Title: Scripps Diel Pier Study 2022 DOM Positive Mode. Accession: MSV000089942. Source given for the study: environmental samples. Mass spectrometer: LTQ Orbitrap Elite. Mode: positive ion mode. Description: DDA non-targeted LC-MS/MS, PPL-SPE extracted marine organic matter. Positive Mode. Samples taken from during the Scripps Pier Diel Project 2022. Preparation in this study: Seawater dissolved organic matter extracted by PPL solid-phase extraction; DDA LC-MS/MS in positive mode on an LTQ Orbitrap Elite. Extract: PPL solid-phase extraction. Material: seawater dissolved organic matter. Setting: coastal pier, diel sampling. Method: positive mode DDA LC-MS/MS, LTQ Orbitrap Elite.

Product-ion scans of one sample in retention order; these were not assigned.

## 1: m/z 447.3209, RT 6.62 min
MZ: 447.327,433.310,433.088,429.313,381.947,292.830,261.989,184.135,175.200,83.049
abundance: 100.0,2.7,2.6,8.3,2.6,2.6,2.5,3.0,2.8,2.6

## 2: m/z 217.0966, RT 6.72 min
MZ: 217.098,203.081,199.111,189.127,189.091,175.110,175.086,171.116,157.101
abundance: 100.0,12.5,1.0,1.3,2.1,0.9,28.2,1.4,1.6

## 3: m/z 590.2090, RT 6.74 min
MZ: 590.205,197.136,196.133,166.122,136.112
abundance: 3.2,15.9,100.0,3.4,23.9

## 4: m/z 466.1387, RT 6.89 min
MZ: 433.145,430.219,429.236,429.189,427.266,422.190,405.156,391.137,159.079,151.075
abundance: 86.4,70.4,90.7,80.2,91.6,74.9,100.0,69.8,64.5,76.1

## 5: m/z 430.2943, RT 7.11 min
MZ: 430.296,412.284,126.090,121.101,121.064,112.075,109.100,109.064,96.080,95.048
abundance: 100.0,6.9,9.0,6.9,7.9,50.2,6.2,11.6,70.7,8.5

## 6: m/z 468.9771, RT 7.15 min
MZ: 468.977,342.072,326.951,324.062,300.971,186.015,176.078,175.075,174.067,169.013
abundance: 100.0,1.2,1.2,0.6,1.0,2.0,0.7,5.4,13.3,6.3

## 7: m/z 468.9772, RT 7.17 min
MZ: 468.977,342.072,326.951,324.062,300.971,186.015,175.075,174.067,169.013
abundance: 100.0,1.1,1.1,0.5,0.9,1.8,4.6,11.2,5.3

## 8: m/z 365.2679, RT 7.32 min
MZ: 365.266,348.258,347.257
abundance: 100.0,0.6,2.4

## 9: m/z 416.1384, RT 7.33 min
MZ: 416.136,380.161,358.132,323.094,322.155,304.145,276.150,268.169,259.124,211.111
abundance: 100.0,93.3,11.4,8.0,22.4,33.5,9.2,8.9,4.8,14.9

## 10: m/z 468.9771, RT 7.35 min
MZ: 468.976,342.072,326.950,300.971,186.015,176.078,175.075,174.067,169.013
abundance: 100.0,1.1,1.1,1.0,1.6,0.6,4.5,11.6,5.8

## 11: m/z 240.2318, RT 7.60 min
MZ: 240.231,183.174
abundance: 100.0,0.9

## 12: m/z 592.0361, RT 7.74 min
MZ: 592.035,574.025,454.072,429.991,374.145,372.148,354.137,260.122,258.125,96.080
abundance: 55.6,7.1,6.8,5.1,42.1,100.0,5.7,5.2,25.4,4.0

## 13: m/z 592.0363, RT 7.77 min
MZ: 592.035,574.026,454.072,374.145,373.151,372.148,354.137,260.122,258.125,96.080
abundance: 63.6,7.6,7.0,40.1,5.0,100.0,6.7,4.1,26.9,4.6

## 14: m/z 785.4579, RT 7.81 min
MZ: 785.455,767.448,725.434,707.417,689.413,682.350,224.923,221.760,117.849,79.083
abundance: 100.0,6.6,26.5,10.3,2.7,2.7,5.5,2.6,2.5,2.5

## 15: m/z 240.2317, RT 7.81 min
MZ: 240.231,183.174
abundance: 100.0,1.0

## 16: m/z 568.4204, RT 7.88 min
MZ: 568.423,550.408,532.400,483.237,480.370,462.354,326.231,184.073,170.117,104.106
abundance: 100.0,42.6,9.4,4.1,3.6,4.5,11.6,4.8,6.1,3.9

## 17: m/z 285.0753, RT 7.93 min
MZ: 285.072,267.173,267.136,257.152,257.115,243.136,239.143,225.127,225.090,211.148
abundance: 100.0,1.4,1.6,1.7,1.0,1.5,1.4,2.1,1.2,1.0

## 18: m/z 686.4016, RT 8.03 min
MZ: 650.424,647.982,632.430,575.902,575.236,504.254,503.279,497.991,477.130,107.093
abundance: 100.0,6.8,11.5,6.8,10.8,7.5,7.3,6.9,7.8,9.7

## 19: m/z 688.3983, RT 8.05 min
MZ: 688.397,652.430,650.424,634.426,632.412,184.073,167.106,158.080,155.106,70.028
abundance: 12.6,32.0,100.0,5.7,19.2,4.3,3.8,5.2,3.8,6.2

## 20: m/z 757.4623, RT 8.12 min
MZ: 757.469,698.447,691.635,538.244,374.029,337.793,335.711,150.004,68.965,61.081
abundance: 90.9,100.0,61.8,47.0,71.5,51.3,46.7,45.5,46.4,43.8

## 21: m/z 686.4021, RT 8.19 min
MZ: 686.404,668.399,650.424,642.411,632.413,559.714,352.660,241.757,95.048,62.029
abundance: 40.8,6.9,100.0,6.7,22.7,4.2,4.4,4.3,4.0,4.0

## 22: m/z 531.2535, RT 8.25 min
MZ: 528.001,377.181,259.957,235.245,231.895,192.059,167.109,164.923,139.015,59.024
abundance: 89.3,36.2,40.9,37.4,42.5,36.1,35.9,35.9,100.0,62.3

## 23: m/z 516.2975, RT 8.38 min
MZ: 186.077,185.076,184.072,105.110,104.106,86.096
abundance: 14.1,18.6,100.0,6.6,21.3,4.0

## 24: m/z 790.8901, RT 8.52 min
MZ: 790.887,672.846,664.985,663.983,628.856,512.981,387.080,386.077
abundance: 13.1,3.4,3.6,4.8,3.7,5.0,45.5,100.0

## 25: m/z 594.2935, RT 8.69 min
MZ: 576.358,558.370,520.333,367.837,366.833,215.013,161.095,111.080,104.106,95.085
abundance: 60.0,83.2,60.9,93.9,78.6,41.6,63.2,61.4,100.0,66.9

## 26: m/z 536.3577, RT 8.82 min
MZ: 536.356,132.101,104.106
abundance: 100.0,23.6,79.0

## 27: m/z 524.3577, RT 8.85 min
MZ: 524.357,361.237,333.244,161.132,119.086
abundance: 100.0,0.7,0.6,0.8,0.5

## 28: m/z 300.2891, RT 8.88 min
MZ: 300.289,104.070
abundance: 100.0,4.1

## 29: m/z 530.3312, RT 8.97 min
MZ: 528.006,450.319,432.345,270.206,184.073,151.112,147.117,133.101,132.065,97.065
abundance: 4.9,9.3,100.0,5.1,4.5,4.5,3.3,4.1,8.1,3.8

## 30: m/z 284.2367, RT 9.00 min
MZ: 284.327,284.292,284.236,284.207,284.181,284.155,284.118,284.083,284.057,283.053
abundance: 0.9,1.2,100.0,2.3,2.9,1.4,5.3,1.6,12.5,3.8

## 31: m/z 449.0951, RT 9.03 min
MZ: 433.003,430.286,393.029,311.165,201.127,189.127,173.094,149.095,133.100,109.100
abundance: 74.1,100.0,95.1,74.5,73.2,77.5,79.5,93.2,72.8,96.6

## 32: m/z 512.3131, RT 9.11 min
MZ: 512.312,476.335,373.272,254.115,200.128,100.111,56.923,52.925
abundance: 99.0,100.0,13.1,4.8,4.1,3.7,3.4,3.4

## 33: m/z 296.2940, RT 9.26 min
MZ: 296.293,296.266,296.252,296.235,296.206,296.171,296.150,296.118,296.061,295.048
abundance: 100.0,1.8,1.5,0.8,1.7,3.3,1.9,9.6,76.5,1.7

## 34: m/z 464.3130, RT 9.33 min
MZ: 464.312,428.335,325.272,254.114,200.127
abundance: 100.0,84.2,13.0,3.5,3.5

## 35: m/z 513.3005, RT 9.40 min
MZ: 513.306,433.270,313.273,213.051,201.034,185.076,184.073,139.015
abundance: 26.2,4.8,100.0,9.2,3.1,3.7,11.4,22.2

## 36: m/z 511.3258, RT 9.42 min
MZ: 511.319,475.231,429.339,229.121,173.095,171.116,163.111,135.079,133.101,109.101
abundance: 100.0,17.6,17.1,17.0,17.7,16.9,19.7,17.7,25.7,26.0

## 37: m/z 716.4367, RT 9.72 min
MZ: 598.792,554.703,437.900,286.888,274.714,257.128,255.168,243.125,160.187,120.990
abundance: 93.3,99.0,97.2,97.2,94.8,95.7,88.9,89.2,100.0,89.7

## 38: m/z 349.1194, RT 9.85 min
MZ: 349.119,275.123,274.119,259.096,245.080
abundance: 91.1,14.8,100.0,7.1,4.9

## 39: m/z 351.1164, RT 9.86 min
MZ: 351.116,276.125,275.123,274.119,259.096,245.080
abundance: 100.0,6.0,15.9,89.3,6.9,4.7

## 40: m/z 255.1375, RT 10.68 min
MZ: 255.137,240.113
abundance: 100.0,0.5

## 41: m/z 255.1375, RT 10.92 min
MZ: 255.209,255.171,255.137,255.116,255.083,255.022,254.108
abundance: 2.1,4.7,100.0,10.1,5.9,46.1,0.5

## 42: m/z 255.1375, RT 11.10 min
MZ: 255.208,255.176,255.137,255.115,255.082,255.022,254.999,254.988
abundance: 1.9,2.8,100.0,11.3,6.6,45.1,0.6,0.8

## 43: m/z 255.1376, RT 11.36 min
MZ: 255.211,255.176,255.137,255.115,255.085,255.022,255.000
abundance: 1.6,3.0,100.0,10.7,4.2,37.4,0.6

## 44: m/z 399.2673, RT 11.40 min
MZ: 399.269,386.011,343.090,315.176,301.160,263.144,261.127,245.134,223.112,221.096
abundance: 100.0,4.5,8.0,5.8,5.3,4.8,4.6,4.8,6.5,7.7

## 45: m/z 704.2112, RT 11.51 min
MZ: 561.727,177.112,134.089,133.085,130.087,108.892,89.059,87.044,73.065,71.085
abundance: 9.7,21.4,11.1,69.4,11.6,7.6,100.0,17.3,11.2,7.8

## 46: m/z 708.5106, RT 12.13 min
MZ: 663.446,607.387,551.326,495.264,439.201,55.029
abundance: 7.2,36.9,100.0,82.6,7.3,3.4

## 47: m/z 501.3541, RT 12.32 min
MZ: 501.355,385.177,382.851,301.116,292.748,185.839,137.961,124.992,78.960,74.892
abundance: 100.0,31.4,4.1,4.2,4.1,4.5,6.3,4.1,4.0,4.4

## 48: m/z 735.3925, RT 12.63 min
MZ: 735.391,530.516,380.314,368.224,240.981,215.991,182.936,162.101,119.047,89.866
abundance: 100.0,2.8,4.7,2.9,2.7,2.9,2.8,3.0,3.1,3.1

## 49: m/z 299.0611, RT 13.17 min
MZ: 283.211,282.278,274.808,162.998,114.052,107.965,78.095,74.028,64.086,56.953
abundance: 5.2,100.0,5.5,7.9,4.0,4.4,4.0,6.4,4.0,4.2

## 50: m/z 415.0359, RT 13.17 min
MZ: 367.990,362.986,344.974,326.963,119.085,118.985,114.073,99.017,91.057,54.940
abundance: 11.4,10.3,100.0,9.7,34.3,4.8,17.5,5.2,50.7,5.0

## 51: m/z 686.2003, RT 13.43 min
MZ: 361.025,360.027,359.027,357.067,355.068,299.060,239.094,225.042,167.055,91.057
abundance: 100.0,47.2,82.0,24.1,21.4,22.1,47.9,25.3,35.9,47.6

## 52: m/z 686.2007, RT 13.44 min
MZ: 361.025,360.028,359.027,357.068,355.069,299.061,239.094,225.042,167.055,91.057
abundance: 100.0,48.5,80.9,26.5,24.7,19.6,47.0,22.1,34.4,38.8

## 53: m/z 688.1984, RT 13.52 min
MZ: 363.024,362.025,361.024,360.026,359.030,357.066,241.091,239.094,167.055,91.057
abundance: 36.7,33.6,100.0,42.7,23.6,27.7,25.4,29.5,26.2,42.3

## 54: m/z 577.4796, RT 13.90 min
MZ: 577.478,461.396,447.309,425.330,405.228,223.130,202.921,169.916,92.919,53.020
abundance: 100.0,26.3,4.0,3.0,2.5,11.2,2.5,2.4,2.4,2.4

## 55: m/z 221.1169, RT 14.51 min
MZ: 221.113,203.106,203.069,193.121,193.084,179.069,175.111,175.074,161.095,147.079
abundance: 100.0,19.7,10.4,8.5,9.6,7.7,14.5,11.1,18.5,7.7

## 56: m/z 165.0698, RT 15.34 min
MZ: 165.069,147.080,147.043,137.095,137.059,123.080,119.085,109.101,109.064,95.048
abundance: 100.0,1.5,0.9,2.0,1.7,1.4,1.1,0.8,0.8,0.7

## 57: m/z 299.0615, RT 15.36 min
MZ: 281.154,281.118,271.097,257.117,253.122,243.136,239.107,227.817,74.882,57.070
abundance: 54.5,68.0,49.1,35.1,55.4,33.1,100.0,34.9,38.4,34.2

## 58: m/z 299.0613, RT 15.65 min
MZ: 281.153,281.117,271.134,257.154,257.117,253.158,253.123,239.144,239.107,225.128
abundance: 61.5,66.0,93.0,46.5,55.7,46.3,100.0,44.6,51.9,44.5

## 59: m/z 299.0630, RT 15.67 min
MZ: 281.152,271.168,271.131,257.118,253.121,253.084,243.100,239.106,211.110,173.096
abundance: 68.4,56.2,67.7,43.4,100.0,62.1,43.4,66.2,43.3,44.1
